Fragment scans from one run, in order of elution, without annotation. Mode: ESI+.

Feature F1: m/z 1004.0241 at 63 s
MZ	height
945.007	181
944.152	85
943.991	999
896.095	111
866.885	154
856.665	67
846.966	89
831.752	50
831.706	127
826.774	82
801.656	54
789.990	89
764.777	92
709.781	111
633.949	129
603.676	122
467.106	94
413.972	168

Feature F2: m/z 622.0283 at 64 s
MZ	height
622.026	999
612.731	32
607.251	55
568.907	40
562.182	65
558.018	37
541.007	48
540.975	58
540.003	126
504.071	50
482.854	62
477.986	72
476.893	36
475.989	88
472.813	40
456.995	69
455.985	63
413.979	40
408.818	62
403.912	59
373.021	51
372.821	33
363.945	36
336.948	53
331.951	58
290.923	44
250.001	47
192.844	57

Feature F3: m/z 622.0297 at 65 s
MZ	height
622.029	999
579.156	33
572.094	33
558.015	50
545.746	31
540.009	39
479.088	29
477.982	87
477.042	34
476.972	44
475.987	38
468.944	42
456.004	62
455.008	48
443.981	27
433.179	26
414.970	31
413.975	41
393.974	37
391.980	36
390.920	28
375.948	59
337.188	48
331.949	34
330.961	33
314.204	34
269.820	45
259.979	34

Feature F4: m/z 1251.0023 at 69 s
MZ	height
1250.996	999
1059.824	102
1039.784	77
965.605	51
944.983	135
943.980	93
909.613	101
904.592	121
887.788	88
870.721	135
815.098	143
332.295	194
205.082	110

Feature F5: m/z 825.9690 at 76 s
MZ	height
825.971	999
823.439	63
823.024	146
822.007	79
818.808	130
690.007	136
658.947	61
633.120	122
630.622	126
624.739	122
612.892	61
600.779	55
594.889	95
590.837	95
565.235	77
522.956	51
483.025	69
434.806	144
425.240	142
326.953	99

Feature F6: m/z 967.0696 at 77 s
MZ	height
924.958	124
924.057	51
923.161	78
922.998	307
922.019	999
875.869	87
857.976	130
811.865	78
798.966	117
778.768	124
767.985	101
699.854	93
696.703	101
664.481	128
650.907	56
622.792	89
596.771	101
566.832	103
565.044	144
550.007	109
532.780	64

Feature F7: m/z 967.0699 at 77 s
MZ	height
938.622	106
923.098	113
923.010	144
922.007	999
888.626	95
792.615	174
788.113	137
786.542	124
785.128	86
779.564	111
767.640	121
744.830	137
744.642	99
733.829	95
732.952	84
732.877	117
727.070	95
688.829	131
655.081	141
637.926	217
606.952	102
602.838	102
581.801	190
576.372	86
572.777	91
566.843	100
562.764	131
529.877	91

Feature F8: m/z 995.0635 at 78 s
MZ	height
924.058	62
923.084	126
923.011	211
922.012	999
914.182	60
839.010	84
784.001	72
776.458	54
708.839	69
688.772	76
644.784	35
634.732	46
614.833	71
608.898	129
607.747	92
593.858	106
564.677	59
493.695	80
264.085	110

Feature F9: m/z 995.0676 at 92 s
MZ	height
924.015	105
923.046	87
923.009	94
922.007	999
852.802	37
761.836	54
741.817	86
729.853	35
719.729	47
715.731	64
647.871	44
637.760	33
633.762	85
562.673	79
496.446	156
455.862	109
403.278	98
337.105	55

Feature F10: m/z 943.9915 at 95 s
MZ	height
943.990	999
939.625	60
914.774	32
909.165	82
843.178	50
837.053	37
782.392	70
773.776	55
764.947	66
758.985	67
715.886	76
696.843	47
666.025	97
634.969	76
608.835	78
599.863	47
576.654	56
472.339	44
459.096	68
392.326	33
263.086	44

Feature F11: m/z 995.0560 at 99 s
MZ	height
936.000	85
923.023	180
922.008	999
869.045	62
849.680	97
848.125	119
838.882	76
821.988	86
813.949	71
800.842	169
791.890	59
769.307	124
766.663	97
756.764	62
729.950	78
713.725	159
696.691	66
696.653	131
693.777	76
671.849	83
640.320	119
614.529	52
582.605	188
524.205	60
522.628	112
488.029	137
474.956	83
213.014	130

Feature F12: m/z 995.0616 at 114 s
MZ	height
925.014	131
924.021	98
923.990	84
923.019	354
922.003	999
921.801	88
867.771	70
804.138	86
767.295	88
751.067	55
740.886	109
695.659	81
632.402	109
628.683	145
575.895	63
500.828	66
464.079	140
387.013	172
262.049	143
208.064	131

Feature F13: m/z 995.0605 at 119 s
MZ	height
924.038	84
922.999	160
922.589	53
922.009	999
895.101	79
883.015	116
852.044	61
820.848	95
804.671	66
783.717	82
778.583	95
759.916	79
747.849	66
735.104	94
708.824	79
699.852	102
686.807	111
672.650	132
643.716	55
536.838	94
494.682	42
448.385	149
414.261	111
324.257	84

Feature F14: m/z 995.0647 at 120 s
MZ	height
977.945	69
923.025	150
922.012	999
902.045	78
841.017	48
817.344	46
814.587	52
807.931	113
797.874	41
785.861	129
780.700	85
762.104	74
697.729	88
691.372	96
620.935	98
610.847	76
535.016	78
364.970	98
187.065	96

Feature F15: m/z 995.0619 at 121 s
MZ	height
966.374	62
955.979	81
923.030	377
922.141	54
922.004	999
843.929	65
830.142	54
824.742	94
821.332	48
783.810	65
772.689	39
707.879	65
699.344	61
663.351	49
655.469	58
630.194	117
610.979	120
550.903	106
438.679	96
192.069	120

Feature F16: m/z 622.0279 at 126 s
MZ	height
622.027	999
602.013	44
558.009	55
541.223	23
540.007	177
539.215	34
478.995	58
477.989	256
467.231	36
456.008	43
455.961	74
454.783	41
451.796	57
438.862	63
418.051	52
415.979	48
409.109	58
386.473	74
349.016	45
333.961	101
308.881	57

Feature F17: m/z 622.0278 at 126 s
MZ	height
622.028	999
558.009	28
541.028	62
539.997	132
539.560	44
512.841	61
478.958	36
477.977	90
389.953	63
383.035	36
360.440	100
354.804	61
340.859	41
337.047	50
282.903	55

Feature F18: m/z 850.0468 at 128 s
MZ	height
810.014	49
809.005	325
808.070	61
807.999	999
679.820	47
675.986	123
645.020	58
630.848	72
630.115	61
586.649	81
582.702	43
581.956	90
573.911	95
569.047	64
564.985	52
440.984	64
414.840	88
402.893	40

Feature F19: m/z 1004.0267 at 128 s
MZ	height
982.691	64
944.988	200
943.997	999
931.453	55
922.029	106
894.794	87
885.015	62
869.986	77
852.817	64
844.158	100
808.696	71
808.603	66
807.457	71
803.700	76
790.880	74
788.798	71
762.155	53
757.666	97
719.003	69
663.747	83
649.890	167
631.650	146
543.898	57
442.822	109
287.103	111

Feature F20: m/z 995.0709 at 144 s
MZ	height
955.965	91
923.087	83
923.014	244
922.010	999
843.974	67
814.279	48
728.855	80
709.745	114
708.627	83
707.998	42
706.084	150
700.696	100
684.678	131
682.785	102
676.797	114
640.543	86
636.590	67
631.834	70
610.078	86
488.784	130
216.091	155

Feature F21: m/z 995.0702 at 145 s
MZ	height
927.073	52
924.105	66
923.999	57
923.002	326
922.008	999
876.134	83
853.790	100
847.157	113
827.483	98
759.628	85
755.156	100
750.740	85
717.977	69
688.880	198
641.525	257
587.624	91
585.144	47
580.962	137
566.042	91
560.044	93
517.208	76
469.782	85
452.670	134
396.249	110
378.988	100
351.936	154

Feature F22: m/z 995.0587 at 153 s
MZ	height
940.803	102
923.991	102
923.010	440
922.227	102
922.011	999
841.358	93
822.674	116
774.706	97
764.701	74
745.612	102
744.929	106
720.547	157
703.403	79
687.051	139
641.143	116
634.774	111
624.818	115
615.118	74
604.779	127
588.827	90
540.866	85
536.961	90
524.721	118
432.870	92
419.044	208
413.257	134
328.986	136
321.938	92

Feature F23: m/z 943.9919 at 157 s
MZ	height
944.001	999
940.786	82
881.977	45
807.995	56
804.577	47
792.664	73
779.628	37
772.957	57
770.000	51
756.651	58
751.623	111
740.944	111
726.553	58
724.753	45
717.925	41
716.956	50
704.673	49
692.702	59
680.914	77
679.833	67
666.700	66
662.672	64
630.661	45
621.861	73
521.949	102
451.482	131
371.309	111

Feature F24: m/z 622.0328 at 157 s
MZ	height
622.027	999
584.719	84
549.861	52
546.968	75
545.972	129
540.007	708
535.947	136
533.190	133
519.973	108
478.996	82
477.996	90
467.987	97
460.988	168
458.934	142
455.982	93
450.040	157
442.988	181
438.219	82
416.955	108
326.777	181
310.759	131
270.927	99
204.977	175
193.085	93

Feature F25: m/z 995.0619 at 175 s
MZ	height
922.995	70
922.804	43
922.015	999
862.815	46
836.977	104
821.999	62
814.670	72
806.929	85
780.716	76
779.202	105
753.676	80
694.754	104
691.169	71
688.680	82
651.788	66
646.724	63
630.924	88
628.853	118
626.915	46
624.934	80
599.546	95
585.676	70
533.062	41
505.039	101
431.954	76
335.253	79

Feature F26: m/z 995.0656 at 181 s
MZ	height
992.541	56
951.692	105
923.005	53
922.008	999
920.647	84
878.467	73
861.905	73
860.665	96
844.298	92
831.969	95
803.002	56
760.885	80
745.041	53
738.700	38
619.892	78
610.922	75
604.675	107
554.070	84
549.913	73
549.706	52
506.667	81
462.937	45
444.662	77
420.652	84
401.304	85
334.232	85

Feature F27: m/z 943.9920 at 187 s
MZ	height
943.995	999
928.329	82
822.875	67
788.513	65
759.056	95
726.879	60
724.726	58
695.695	56
685.122	51
681.673	59
677.407	58
668.717	72
662.956	69
661.699	55
658.788	88
655.349	54
654.161	110
627.177	72
624.795	66
609.639	55
590.751	52
558.748	59
550.738	65
541.843	62
539.824	54
523.334	66
386.956	62
160.195	72

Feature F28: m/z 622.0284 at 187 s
MZ	height
622.028	999
559.012	68
558.025	65
554.892	48
540.994	46
540.011	170
524.867	51
475.981	54
455.984	77
451.144	74
443.961	79
438.800	35
436.785	95
424.887	54
416.997	83
390.972	66
360.862	42

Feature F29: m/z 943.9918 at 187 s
MZ	height
943.991	999
901.989	46
832.951	71
781.594	61
780.560	90
776.831	101
733.683	56
730.311	142
728.888	100
711.868	71
692.021	57
685.780	76
676.174	62
668.647	70
652.725	83
647.779	49
602.894	126
592.211	63
569.365	110
519.131	123
508.790	91
505.837	80
441.111	85
432.793	68
386.477	67
383.854	54
327.228	131
245.128	104

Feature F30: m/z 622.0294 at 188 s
MZ	height
622.030	999
605.168	82
561.020	77
558.014	97
541.007	125
540.017	172
535.106	71
526.790	78
503.981	97
488.783	48
480.102	60
475.980	72
453.963	40
424.892	37
418.112	61
416.949	67
415.979	55
415.851	100
414.995	64
406.970	108
406.876	42
393.955	81
380.259	40
376.804	92
367.146	103
339.215	58
322.936	70
252.941	103

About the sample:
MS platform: maXis
Run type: blank
Method: C18 reversed phase, ESI, maXis Q-TOF
Study: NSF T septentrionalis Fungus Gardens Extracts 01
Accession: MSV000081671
